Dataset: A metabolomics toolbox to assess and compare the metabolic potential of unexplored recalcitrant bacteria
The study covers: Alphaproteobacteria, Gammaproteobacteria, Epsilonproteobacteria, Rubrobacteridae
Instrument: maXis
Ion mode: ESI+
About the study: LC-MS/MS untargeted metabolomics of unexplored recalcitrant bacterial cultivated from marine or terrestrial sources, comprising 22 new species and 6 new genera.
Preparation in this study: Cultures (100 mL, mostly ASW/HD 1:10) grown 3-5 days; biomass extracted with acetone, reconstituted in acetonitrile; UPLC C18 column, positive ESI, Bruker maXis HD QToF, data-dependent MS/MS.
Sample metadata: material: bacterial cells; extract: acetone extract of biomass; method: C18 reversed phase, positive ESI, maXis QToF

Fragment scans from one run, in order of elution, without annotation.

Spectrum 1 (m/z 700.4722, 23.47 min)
++++ (50-100%): 700.4716 | ++ (5-20%): 90.9766, 226.9512, 362.9258 | + (0-5%): 158.9640, 294.9389, 307.2638, 309.2769, 430.9142, 633.4242, 634.4300, 698.9609

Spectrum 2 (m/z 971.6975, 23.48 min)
++++ (50-100%): 971.6985 | ++ (5-20%): 90.9766, 158.9641, 226.9512, 362.9257, 430.9143, 498.9009

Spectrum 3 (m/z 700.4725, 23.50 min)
++++ (50-100%): 700.4721 | ++ (5-20%): 90.9763, 226.9516, 362.9266 | + (0-5%): 158.9633, 294.9398, 307.2597, 309.2785, 430.9135

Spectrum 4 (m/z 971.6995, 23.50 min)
++++ (50-100%): 971.7002 | ++ (5-20%): 90.9767, 226.9512, 430.9146 | + (0-5%): 158.9645, 362.9270, 498.9033, 566.8896

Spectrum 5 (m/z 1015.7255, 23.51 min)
++++ (50-100%): 1015.7245 | ++ (5-20%): 90.9769, 226.9522 | + (0-5%): 129.9872, 158.9648, 265.9614, 362.9252, 401.9375, 430.9128, 469.9250

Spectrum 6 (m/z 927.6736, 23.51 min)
++++ (50-100%): 927.6722 | + (0-5%): 90.9765, 129.9875, 226.9522, 265.9629, 362.9276

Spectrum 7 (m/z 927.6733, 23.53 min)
++++ (50-100%): 927.6719 | + (0-5%): 90.9768, 158.9634, 226.9512, 430.9129

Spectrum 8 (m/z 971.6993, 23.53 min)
++++ (50-100%): 971.6988 | ++ (5-20%): 90.9766 | + (0-5%): 158.9637, 226.9515, 362.9264, 430.9138

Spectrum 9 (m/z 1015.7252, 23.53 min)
++++ (50-100%): 1015.7255 | ++ (5-20%): 129.9875, 226.9516, 430.9131, 469.9261 | + (0-5%): 90.9768, 158.9642, 265.9628, 362.9261, 537.9116

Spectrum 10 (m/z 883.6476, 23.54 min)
++++ (50-100%): 883.6457 | + (0-5%): 226.9514

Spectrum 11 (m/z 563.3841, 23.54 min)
++++ (50-100%): 563.3839 | +++ (20-50%): 226.9515 | ++ (5-20%): 90.9768, 362.9261 | + (0-5%): 158.9641, 561.3962

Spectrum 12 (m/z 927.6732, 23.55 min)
++++ (50-100%): 927.6724 | + (0-5%): 90.9765, 226.9518, 265.9629, 362.9258

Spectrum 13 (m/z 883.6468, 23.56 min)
++++ (50-100%): 883.6459 | + (0-5%): 226.9516

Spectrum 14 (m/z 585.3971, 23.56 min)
++++ (50-100%): 585.3961 | + (0-5%): 90.9765, 226.9515

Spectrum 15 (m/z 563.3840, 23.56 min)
++++ (50-100%): 563.3828 | +++ (20-50%): 226.9515 | ++ (5-20%): 90.9765 | + (0-5%): 158.9634, 362.9255, 561.3962

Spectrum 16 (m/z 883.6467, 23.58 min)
++++ (50-100%): 883.6467 | + (0-5%): 90.9767, 226.9511

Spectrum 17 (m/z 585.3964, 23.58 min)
++++ (50-100%): 585.3965 | + (0-5%): 226.9510

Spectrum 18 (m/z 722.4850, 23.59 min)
++++ (50-100%): 722.4847 | + (0-5%): 90.9766, 158.9647, 226.9521, 309.2784, 585.3971, 585.8952

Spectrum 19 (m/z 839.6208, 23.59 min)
++++ (50-100%): 839.6202 | ++ (5-20%): 90.9766, 226.9510, 362.9255, 430.9140 | + (0-5%): 158.9632, 265.9632, 294.9405

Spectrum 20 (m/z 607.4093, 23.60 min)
++++ (50-100%): 607.4094 | ++ (5-20%): 226.9509, 265.9622 | + (0-5%): 85.9977, 90.9768, 129.9871, 227.2000, 266.9646, 401.9375, 605.4224

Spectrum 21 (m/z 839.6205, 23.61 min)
++++ (50-100%): 839.6196 | ++ (5-20%): 90.9766, 226.9507, 362.9267, 430.9141 | + (0-5%): 158.9642, 294.9384

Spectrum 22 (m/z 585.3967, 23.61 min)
++++ (50-100%): 585.3965 | + (0-5%): 90.9772, 226.9508

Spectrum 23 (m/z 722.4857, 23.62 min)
++++ (50-100%): 722.4854 | + (0-5%): 90.9761, 226.9523, 265.9624, 307.2621, 309.2753, 585.3951, 585.8991

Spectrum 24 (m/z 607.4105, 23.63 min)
++++ (50-100%): 607.4097 | ++ (5-20%): 265.9627 | + (0-5%): 85.9976, 90.9763, 129.9874, 226.9520, 227.2001, 309.2785, 401.9379, 605.4221

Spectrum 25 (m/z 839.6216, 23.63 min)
++++ (50-100%): 839.6205 | ++ (5-20%): 90.9769, 226.9510, 362.9254, 430.9133 | + (0-5%): 158.9634, 294.9388

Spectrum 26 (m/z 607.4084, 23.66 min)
++++ (50-100%): 607.4092 | ++ (5-20%): 226.9519, 265.9624 | + (0-5%): 85.9977, 90.9765, 129.9878, 158.9642, 227.2012, 266.9636, 575.3751, 575.8743, 605.4255

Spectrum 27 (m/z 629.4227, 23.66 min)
++++ (50-100%): 629.4235 | + (0-5%): 227.1998

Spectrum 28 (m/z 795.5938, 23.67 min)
++++ (50-100%): 795.5948 | + (0-5%): 90.9769, 226.9535

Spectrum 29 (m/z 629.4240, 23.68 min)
++++ (50-100%): 629.4227 | + (0-5%): 227.2010, 228.2048, 309.2788

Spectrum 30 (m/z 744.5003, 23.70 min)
++++ (50-100%): 744.4987 | + (0-5%): 265.9617, 307.2643, 401.9355

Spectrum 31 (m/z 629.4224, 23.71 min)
++++ (50-100%): 629.4232 | + (0-5%): 227.2009

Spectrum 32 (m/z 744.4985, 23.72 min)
++++ (50-100%): 744.4984 | + (0-5%): 309.2791

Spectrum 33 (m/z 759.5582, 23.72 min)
++++ (50-100%): 759.5573 | + (0-5%): 722.9882

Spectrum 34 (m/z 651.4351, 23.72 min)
++++ (50-100%): 651.4355 | + (0-5%): 227.1997, 649.4441

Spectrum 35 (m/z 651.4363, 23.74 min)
++++ (50-100%): 651.4355 | + (0-5%): 227.2006, 309.2794

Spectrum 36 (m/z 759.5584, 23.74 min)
++++ (50-100%): 759.5586 | + (0-5%): 722.9890

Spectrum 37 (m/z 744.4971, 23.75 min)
++++ (50-100%): 744.4976 | + (0-5%): 226.9517, 265.9627, 309.2802

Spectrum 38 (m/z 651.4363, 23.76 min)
++++ (50-100%): 651.4354 | + (0-5%): 227.2004, 309.2801

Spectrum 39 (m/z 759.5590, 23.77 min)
++++ (50-100%): 759.5580 | + (0-5%): 226.9508

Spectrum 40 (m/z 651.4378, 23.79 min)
++++ (50-100%): 651.4367

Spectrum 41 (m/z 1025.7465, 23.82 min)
++++ (50-100%): 1025.7461 | ++ (5-20%): 226.9515 | + (0-5%): 90.9768, 129.9876

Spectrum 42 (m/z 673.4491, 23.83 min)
++++ (50-100%): 673.4496 | +++ (20-50%): 226.9514, 265.9626 | ++ (5-20%): 90.9767, 129.9876, 401.9376, 671.5395 | + (0-5%): 85.9979

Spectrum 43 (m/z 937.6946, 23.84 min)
++++ (50-100%): 937.6945 | ++ (5-20%): 935.6801 | + (0-5%): 226.9524, 265.9631

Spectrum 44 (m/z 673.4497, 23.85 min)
++++ (50-100%): 673.4503 | +++ (20-50%): 265.9631 | ++ (5-20%): 90.9772, 129.9871, 226.9516, 401.9379 | + (0-5%): 85.9975, 158.9647, 362.9272, 671.5455

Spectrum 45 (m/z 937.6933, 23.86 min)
++++ (50-100%): 937.6937 | + (0-5%): 265.9624, 935.6750

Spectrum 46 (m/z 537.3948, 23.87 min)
++++ (50-100%): 537.3931 | +++ (20-50%): 265.9625 | ++ (5-20%): 90.9765, 129.9878, 197.9748, 226.9518 | + (0-5%): 85.9972

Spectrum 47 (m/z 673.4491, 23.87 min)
++++ (50-100%): 673.4487 | +++ (20-50%): 265.9626 | ++ (5-20%): 90.9766, 129.9877, 226.9514 | + (0-5%): 401.9374, 537.3954, 602.9091, 671.5402

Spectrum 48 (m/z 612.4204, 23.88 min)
++++ (50-100%): 612.4205 | +++ (20-50%): 355.0694 | ++ (5-20%): 73.0464, 221.0843, 266.9995, 356.0706, 357.0701, 610.4310 | + (0-5%): 147.0653, 149.0461, 239.0937, 281.0521, 285.0101

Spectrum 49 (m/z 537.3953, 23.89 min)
++++ (50-100%): 537.3946 | ++ (5-20%): 129.9877, 197.9743, 226.9522, 265.9627 | + (0-5%): 85.9982, 90.9768, 158.9642

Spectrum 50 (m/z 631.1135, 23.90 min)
++++ (50-100%): 226.9515, 631.1126 | +++ (20-50%): 90.9762 | ++ (5-20%): 629.4232

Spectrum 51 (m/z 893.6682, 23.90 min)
++++ (50-100%): 893.6669 | + (0-5%): 90.9766, 226.9508, 265.9623, 891.6447

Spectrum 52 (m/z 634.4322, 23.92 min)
++++ (50-100%): 634.4327 | ++ (5-20%): 90.9767, 226.9513 | + (0-5%): 158.9635, 294.9392, 362.9266, 602.4084, 632.1133, 632.4453

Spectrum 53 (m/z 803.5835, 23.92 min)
++++ (50-100%): 803.5854 | ++ (5-20%): 226.9521, 634.4361 | + (0-5%): 90.9774, 265.9635, 634.9353

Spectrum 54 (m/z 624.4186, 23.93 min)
++++ (50-100%): 624.4202 | ++ (5-20%): 621.9272, 622.4269

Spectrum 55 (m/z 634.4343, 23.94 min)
++++ (50-100%): 634.4335 | +++ (20-50%): 226.9518 | ++ (5-20%): 90.9766, 362.9267 | + (0-5%): 158.9645, 294.9393, 430.9121, 632.1111, 632.4462

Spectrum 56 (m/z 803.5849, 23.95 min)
++++ (50-100%): 803.5842 | ++ (5-20%): 226.9513 | + (0-5%): 634.4325, 634.9356

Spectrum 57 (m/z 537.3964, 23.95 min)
++++ (50-100%): 537.3948 | +++ (20-50%): 265.9624 | ++ (5-20%): 85.9977, 90.9771, 129.9878, 158.9642, 197.9752, 226.9515

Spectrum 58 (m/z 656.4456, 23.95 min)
++++ (50-100%): 656.4467 | + (0-5%): 226.9518, 265.9611, 624.4214, 625.4270, 654.4590

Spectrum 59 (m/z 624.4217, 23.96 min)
++++ (50-100%): 624.4205 | ++ (5-20%): 621.9279 | + (0-5%): 622.4268

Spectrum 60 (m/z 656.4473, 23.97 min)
++++ (50-100%): 656.4471 | + (0-5%): 226.9516, 265.9625, 624.4205, 654.4573
